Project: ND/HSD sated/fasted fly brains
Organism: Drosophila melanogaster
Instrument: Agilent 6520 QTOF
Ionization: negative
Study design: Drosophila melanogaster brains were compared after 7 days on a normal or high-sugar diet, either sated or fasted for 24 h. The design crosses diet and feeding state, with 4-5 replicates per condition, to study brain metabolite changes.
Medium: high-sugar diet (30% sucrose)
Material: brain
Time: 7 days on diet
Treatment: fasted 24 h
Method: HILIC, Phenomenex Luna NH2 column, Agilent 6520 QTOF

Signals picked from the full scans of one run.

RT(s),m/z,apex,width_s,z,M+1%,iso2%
301,156.945,8.0e2,14,-,-,-
301,288.907,7.9e2,20,-,-,-
302,509.350,1.4e3,24,-,-,-
302,209.083,1.1e3,18,-,-,-
304,247.044,1.5e3,14,-,-,-
304,495.334,1.4e3,24,-,-,-
304,379.429,7.2e2,10,-,-,-
305,416.325,9.6e2,17,-,-,-
305,589.519,7.8e2,19,-,-,-
305,479.218,7.5e2,8,-,-,-
305,319.238,6.8e2,19,-,-,-
306,367.246,1.8e3,26,1,24,-
306,417.208,1.1e3,23,-,-,-
306,382.245,9.1e2,16,-,-,-
307,285.418,6.9e2,10,-,-,-
308,285.093,1.9e3,7,-,-,-
308,382.250,9.7e2,26,-,-,-
308,495.182,7.1e2,25,-,-,-
308,307.254,6.6e2,11,-,-,-
310,377.085,9.9e2,32,-,-,-
310,311.171,9.5e2,9,-,-,-
310,325.181,8.6e2,22,-,-,-
310,241.214,7.7e2,12,-,-,-
313,367.355,8.9e2,12,-,-,-
314,297.269,9.6e2,6,-,-,-
314,363.249,8.3e2,17,-,-,-
315,193.054,1.4e3,151,-,-,-
315,339.323,9.8e2,14,-,-,-
316,377.081,1.1e3,9,-,-,-
316,865.568,1.0e3,28,1,27,-
316,233.043,7.6e2,22,-,-,-
317,376.219,1.1e3,41,-,-,-
317,249.033,9.5e2,4,-,-,-
317,253.018,7.0e2,16,-,-,-
319,847.552,1.1e3,24,-,-,-
321,349.207,8.5e2,11,-,-,-
321,899.496,7.3e2,39,-,-,-
322,883.527,1.3e3,30,-,-,-
322,849.555,7.9e2,33,-,-,-
322,280.386,7.5e2,19,-,-,-
322,898.492,7.0e2,35,-,-,-
322,212.075,6.6e2,30,-,-,-
324,958.971,2.0e3,6,-,-,-
324,1031.982,1.9e3,4,-,-,-
324,261.059,1.7e3,4,-,-,-
324,120.038,1.5e3,6,-,-,-
324,794.008,1.2e3,8,-,-,-
324,339.214,1.1e3,23,-,-,-
324,855.981,1.1e3,8,-,-,-
324,1062.021,9.8e2,8,-,-,-
324,1010.024,9.6e2,5,-,-,-
324,994.022,6.8e2,17,-,-,-
324,176.982,6.6e2,18,-,-,-
324,1003.926,6.5e2,19,-,-,-
324,389.179,6.4e2,10,-,-,-
325,481.320,1.1e3,25,-,-,-
325,917.482,7.9e2,44,-,-,-
326,838.550,1.3e3,41,1,37,-
326,467.304,9.2e2,31,-,-,-
327,401.129,6.4e2,20,-,-,-
328,295.225,9.9e2,13,-,-,-
328,388.296,9.4e2,27,-,-,-
328,846.533,9.2e2,32,-,-,-
328,224.056,7.1e2,9,-,-,-
329,210.917,1.1e3,26,-,-,-
329,295.230,8.1e2,18,-,-,-
329,533.455,6.6e2,15,-,-,-
330,882.518,1.3e3,39,-,-,-
330,205.159,7.0e2,23,-,-,-
330,352.852,7.0e2,20,-,-,-
330,355.193,6.6e2,16,-,-,-
331,847.541,1.3e3,16,1,63,-
331,895.474,1.1e3,37,1,69,-
331,1034.998,8.4e2,6,-,-,-
331,121.030,7.9e2,41,-,-,-
331,321.214,7.7e2,9,-,-,-
331,338.240,6.6e2,20,-,-,-
331,941.515,6.6e2,28,-,-,-
332,277.366,9.4e2,30,-,-,-
333,373.203,1.4e3,25,-,-,-
334,258.244,1.4e3,12,-,-,-
334,389.175,6.4e2,18,-,-,-
335,845.526,1.6e3,21,-,-,-
335,897.488,1.5e3,36,-,-,-
336,838.543,1.3e3,8,1,29,-
337,224.057,1.4e3,19,-,-,-
337,249.032,9.3e2,10,-,-,-
340,821.522,7.1e2,39,-,-,-
340,215.040,6.7e2,12,-,-,-
341,880.503,1.3e3,40,-,-,-
341,915.475,6.8e2,14,1,58,-
343,843.506,9.3e2,32,1,51,-
344,251.202,7.7e2,35,-,-,-
345,297.244,1.7e3,41,-,-,-
345,233.046,8.4e2,20,-,-,-
345,285.046,8.1e2,21,-,-,-
346,877.490,9.3e2,27,-,-,-
346,401.133,8.2e2,17,-,-,-
346,112.985,7.2e2,34,-,-,-
346,605.998,6.9e2,56,-,-,-
347,247.044,1.7e3,55,-,-,-
347,877.480,9.2e2,17,-,-,-
347,156.947,8.3e2,20,-,-,-
347,727.996,8.3e2,15,-,-,-
347,177.039,8.1e2,44,-,-,-
347,176.983,7.2e2,20,-,-,-
349,292.889,9.0e2,27,-,-,-
349,709.943,6.6e2,12,-,-,-
350,435.084,8.9e2,14,-,-,-
350,239.200,7.1e2,15,-,-,-
350,261.057,6.4e2,4,-,-,-
351,1034.990,1.6e3,167,-,-,-
352,337.228,9.4e2,12,-,-,-
354,215.035,1.1e3,45,-,-,-
354,327.165,7.9e2,9,-,-,-
355,807.984,7.5e2,20,-,-,-
356,230.212,9.1e2,20,-,-,-
357,855.974,6.8e2,10,-,-,-
357,745.557,6.8e2,11,-,-,-
357,253.020,6.5e2,10,-,-,-
359,249.030,1.2e3,9,-,-,-
359,239.075,1.1e3,41,-,-,-
360,881.025,7.5e2,28,-,-,-
360,794.008,6.5e2,41,-,-,-
360,254.905,6.4e2,20,-,-,-
361,210.920,1.4e3,37,-,-,-
361,439.273,8.3e2,26,1,32,-
362,453.291,1.1e3,16,1,38,-
362,803.472,1.1e3,39,-,-,-
362,706.993,9.3e2,14,-,-,-
363,267.195,1.2e3,25,-,-,-
363,116.072,1.0e3,43,-,-,-
363,286.911,9.5e2,14,-,-,-
363,407.263,7.8e2,23,-,-,-
364,327.168,7.0e2,15,-,-,-
365,326.185,6.5e2,10,-,-,-
366,453.286,1.2e3,34,-,-,-
366,233.046,8.9e2,19,-,-,-
367,226.191,9.7e2,11,-,-,-
367,712.489,8.1e2,73,-,-,-
367,485.276,7.7e2,12,-,-,-
367,354.852,7.0e2,14,-,-,-
368,379.082,1.1e3,36,-,-,-
368,261.056,9.3e2,19,-,-,-
371,345.170,1.0e3,35,-,-,-
371,804.473,6.6e2,29,-,-,-
372,779.470,1.8e3,37,1,49,-
372,233.923,8.3e2,7,-,-,-
372,717.527,8.0e2,60,-,-,-
373,741.526,1.6e3,87,-,-,-
373,293.185,8.9e2,6,-,-,-
373,439.275,8.5e2,10,-,-,-
374,781.485,8.7e2,40,-,-,-
374,1042.040,8.6e2,17,-,-,-
374,288.905,7.5e2,12,-,-,-
374,176.928,6.4e2,26,-,-,-
375,226.188,1.2e3,26,-,-,-
375,739.509,7.3e2,76,-,-,-
376,209.067,6.6e2,34,-,-,-
377,958.980,7.4e2,17,-,-,-
378,738.506,1.3e3,119,-,-,-
378,235.183,7.8e2,20,-,-,-
378,338.896,6.8e2,21,-,-,-
379,687.543,1.6e3,95,-,-,-
379,309.207,1.5e3,11,-,-,-
379,730.569,9.7e2,132,-,-,-
379,285.046,9.4e2,53,-,-,-
380,1036.052,6.7e2,6,-,-,-
381,435.086,7.8e2,22,-,-,-
382,401.129,7.7e2,10,-,-,-
382,234.922,6.9e2,11,-,-,-
383,744.551,1.5e3,81,-,-,-
383,194.937,1.5e3,56,-,-,-
384,233.042,9.8e2,5,-,-,-
384,177.039,8.6e2,33,-,-,-
384,1031.991,6.4e2,8,-,-,-
385,715.513,9.7e2,81,-,-,-
385,261.057,8.2e2,39,-,-,-
385,659.512,7.4e2,83,-,-,-
386,379.084,1.1e3,8,-,-,-
386,286.914,9.1e2,8,-,-,-
387,173.956,1.9e3,12,-,-,-
387,396.861,1.1e3,31,-,-,-
387,361.008,8.4e2,22,-,-,-
387,509.287,7.9e2,32,-,-,-
388,208.934,1.8e3,57,-,-,-
388,282.084,1.7e3,53,-,-,-
388,621.099,1.7e3,33,-,-,-
388,155.946,1.2e3,38,-,-,-
388,507.277,1.1e3,9,-,-,-
388,94.981,7.1e2,6,-,-,-
388,235.181,6.9e2,28,-,-,-
389,270.880,1.2e3,65,-,-,-
389,688.543,7.1e2,67,-,-,-
390,293.179,6.5e2,24,-,-,-
392,507.272,1.2e3,41,-,-,-
393,247.045,1.7e3,14,-,-,-
395,210.922,1.3e3,9,-,-,-
395,156.947,1.2e3,39,-,-,-
395,233.045,1.2e3,27,-,-,-
395,832.501,9.5e2,12,-,-,-
396,254.902,8.0e2,12,-,-,-
396,138.020,6.9e2,47,-,-,-
396,310.901,6.6e2,13,-,-,-
398,132.936,1.2e3,52,-,-,-
399,186.973,1.1e3,39,-,-,-
399,177.035,8.1e2,11,-,-,-
399,483.272,6.9e2,45,-,-,-
401,116.073,6.9e2,17,-,-,-
402,969.007,7.7e2,20,-,-,-
402,335.902,6.6e2,13,-,-,-
402,209.071,6.6e2,5,-,-,-
403,299.259,6.6e2,21,-,-,-
404,249.031,1.1e3,5,-,-,-
404,135.970,7.2e2,37,-,-,-
405,177.042,7.1e2,8,-,-,-
405,234.922,6.9e2,12,-,-,-
407,208.936,1.3e3,9,-,-,-
407,192.900,8.1e2,11,-,-,-
407,129.091,7.9e2,7,-,-,-
408,210.920,1.5e3,15,-,-,-
408,270.877,1.1e3,8,-,-,-
408,192.903,8.4e2,52,-,-,-
409,249.025,1.2e3,10,-,-,-
410,435.081,8.6e2,7,-,-,-
411,807.510,8.8e2,13,-,-,-
413,481.256,7.8e2,18,-,-,-
413,727.989,7.1e2,29,-,-,-
414,176.044,2.0e3,33,-,-,-
414,295.158,7.9e2,22,-,-,-
415,292.891,1.4e3,57,-,-,-
415,270.882,1.0e3,7,-,-,-
416,969.008,7.2e2,11,-,-,-
417,379.081,9.0e2,43,-,-,-
417,396.864,8.9e2,36,-,-,-
417,297.242,7.0e2,22,-,-,-
419,295.156,8.3e2,14,-,-,-
420,335.901,1.1e3,13,-,-,-
421,203.080,1.1e3,6,-,-,-
422,210.923,1.4e3,6,-,-,-
424,435.085,7.4e2,18,-,-,-
425,148.043,1.1e3,38,-,-,-
425,401.130,8.9e2,22,-,-,-
425,295.227,7.0e2,25,-,-,-
425,176.931,6.8e2,10,-,-,-
426,192.901,8.7e2,12,-,-,-
426,1042.042,8.6e2,17,-,-,-
427,197.151,7.1e2,7,-,-,-
428,285.045,9.6e2,9,-,-,-
429,156.945,8.6e2,10,-,-,-
430,292.893,1.2e3,6,-,-,-
431,209.068,8.2e2,94,-,-,-
432,208.932,1.8e3,13,-,-,-
432,352.856,6.6e2,27,-,-,-
434,210.919,1.7e3,22,-,-,-
434,194.937,1.6e3,58,-,-,-
434,284.267,1.1e3,34,-,-,-
434,134.972,8.5e2,84,-,-,-
434,234.923,7.5e2,20,-,-,-
434,98.952,7.3e2,33,-,-,-
434,312.905,6.7e2,71,-,-,-
435,727.994,7.1e2,48,-,-,-
437,715.517,7.3e2,61,-,-,-
439,177.038,9.1e2,32,-,-,-
439,114.925,7.0e2,84,-,-,-
440,176.983,1.1e3,75,-,-,-
440,244.140,7.6e2,10,-,-,-
440,358.881,7.3e2,7,-,-,-
440,164.074,6.6e2,10,-,-,-
443,249.033,1.5e3,11,-,-,-
444,270.880,1.4e3,71,-,-,-
444,288.909,7.9e2,9,-,-,-
445,208.071,1.5e3,11,-,-,-
445,335.904,8.5e2,6,-,-,-
447,143.107,1.5e3,88,-,-,-
447,279.231,9.9e2,41,-,-,-
448,338.892,8.3e2,14,-,-,-
448,138.939,6.6e2,39,-,-,-
449,185.154,1.8e3,25,-,-,-
449,254.905,6.8e2,55,-,-,-
450,435.079,6.9e2,7,-,-,-
451,176.928,8.1e2,27,-,-,-
452,141.016,1.4e3,82,-,-,-
452,176.984,1.0e3,15,-,-,-
452,121.029,7.7e2,73,-,-,-
452,338.898,6.9e2,38,-,-,-
452,235.180,6.8e2,63,-,-,-
454,156.947,1.0e3,40,-,-,-
454,352.855,1.0e3,19,-,-,-
454,138.018,7.3e2,32,-,-,-
456,193.054,1.4e3,113,-,-,-
456,337.898,7.9e2,96,-,-,-
456,688.540,7.0e2,59,1,57,-
457,261.055,8.6e2,12,-,-,-
457,98.952,8.5e2,36,-,-,-
458,176.982,1.2e3,52,-,-,-
458,833.519,7.9e2,8,1,42,-
458,312.902,7.6e2,12,-,-,-
458,340.228,7.0e2,5,-,-,-
459,338.894,7.0e2,40,-,-,-
460,286.911,1.5e3,78,-,-,-
460,687.544,1.1e3,73,-,-,-
460,281.249,1.0e3,32,-,-,-
460,474.842,6.8e2,8,-,-,-
461,258.918,2.0e3,9,-,-,-
461,285.046,1.1e3,38,-,-,-
462,358.876,8.2e2,29,-,-,-
462,257.923,6.6e2,27,-,-,-
463,253.015,6.7e2,9,-,-,-
465,396.862,1.2e3,43,-,-,-
466,717.526,6.7e2,40,-,-,-
469,119.976,9.0e2,23,-,-,-
469,233.922,8.5e2,36,-,-,-
470,186.972,8.2e2,28,-,-,-
471,213.963,8.3e2,11,-,-,-
471,310.900,7.3e2,37,-,-,-
475,192.902,1.1e3,47,-,-,-
475,435.081,7.7e2,12,-,-,-
475,150.934,6.6e2,27,-,-,-
475,139.006,6.5e2,15,-,-,-
475,293.177,6.4e2,30,-,-,-
476,194.938,1.9e3,41,-,-,-
476,132.936,1.2e3,60,-,-,-
476,177.042,8.4e2,7,-,-,-
476,741.532,7.3e2,9,-,-,-
478,172.143,1.2e3,13,-,-,-
478,833.520,7.8e2,20,1,60,-
479,210.923,1.9e3,59,-,-,-
479,176.930,8.2e2,17,-,-,-
480,285.044,1.0e3,8,-,-,-
480,128.035,6.7e2,20,-,-,-
480,253.217,6.6e2,23,-,-,-
482,605.996,8.9e2,104,-,-,-
482,474.841,7.2e2,18,1,36,-
483,156.947,1.1e3,23,-,-,-
484,206.010,9.6e2,31,-,-,-
484,288.910,7.1e2,27,-,-,-
485,435.084,1.4e3,11,-,-,-
485,417.076,6.6e2,26,-,-,-
486,116.963,1.9e3,167,-,-,-
486,292.889,1.4e3,82,-,-,-
486,285.048,1.2e3,11,-,-,-
487,186.976,6.9e2,6,-,-,-
488,281.249,1.1e3,15,-,-,-
488,192.901,8.9e2,7,-,-,-
488,474.838,7.0e2,9,-,-,-
490,94.980,7.1e2,21,-,-,-
491,256.236,1.0e3,38,-,-,-
491,284.267,8.6e2,30,-,-,-
492,236.078,1.5e3,10,-,-,-
493,188.110,9.8e2,8,-,-,-
493,177.038,8.6e2,16,-,-,-
493,352.858,6.5e2,30,-,-,-
494,233.044,1.1e3,55,-,-,-
496,180.033,1.6e3,9,-,-,-
496,261.057,1.2e3,29,-,-,-
496,192.904,1.1e3,13,-,-,-
496,186.973,8.5e2,9,-,-,-
496,228.205,6.4e2,13,-,-,-
497,254.906,7.1e2,11,-,-,-
498,474.847,7.1e2,18,-,-,-
498,335.904,6.6e2,13,-,-,-
499,124.992,1.8e3,7,-,-,-
499,270.883,1.3e3,11,-,-,-
499,143.109,9.4e2,5,-,-,-
499,449.021,7.1e2,8,-,-,-
500,208.070,1.7e3,177,-,-,-
500,177.042,8.7e2,8,-,-,-
501,176.931,1.2e3,13,-,-,-
502,214.916,7.2e2,9,-,-,-
505,194.943,1.7e3,8,-,-,-
505,174.960,1.4e3,8,-,-,-
505,134.976,7.0e2,14,-,-,-
506,293.191,6.6e2,6,-,-,-
507,833.517,8.3e2,44,-,-,-
508,860.539,9.3e2,43,-,-,-
511,396.864,1.2e3,33,-,-,-
512,285.100,1.8e3,48,-,-,-
512,249.032,1.2e3,9,-,-,-
512,474.841,7.9e2,26,-,-,-
512,253.019,7.4e2,30,-,-,-
513,247.045,1.9e3,27,-,-,-
513,270.880,1.5e3,49,-,-,-
513,193.055,1.0e3,4,-,-,-
513,861.546,9.3e2,30,-,-,-
513,284.267,9.1e2,62,-,-,-
513,120.037,7.4e2,7,-,-,-
513,312.905,6.4e2,9,-,-,-
514,174.955,1.6e3,56,-,-,-
514,177.039,8.5e2,12,-,-,-
514,257.926,6.4e2,8,-,-,-
515,337.213,1.3e3,11,-,-,-
515,997.013,1.3e3,55,-,-,-
515,233.043,1.2e3,16,-,-,-
515,335.901,8.0e2,31,-,-,-
516,193.054,1.6e3,41,-,-,-
516,984.000,1.1e3,7,-,-,-
516,254.904,8.5e2,24,-,-,-
516,741.527,7.7e2,54,-,-,-
516,1042.034,6.4e2,9,-,-,-
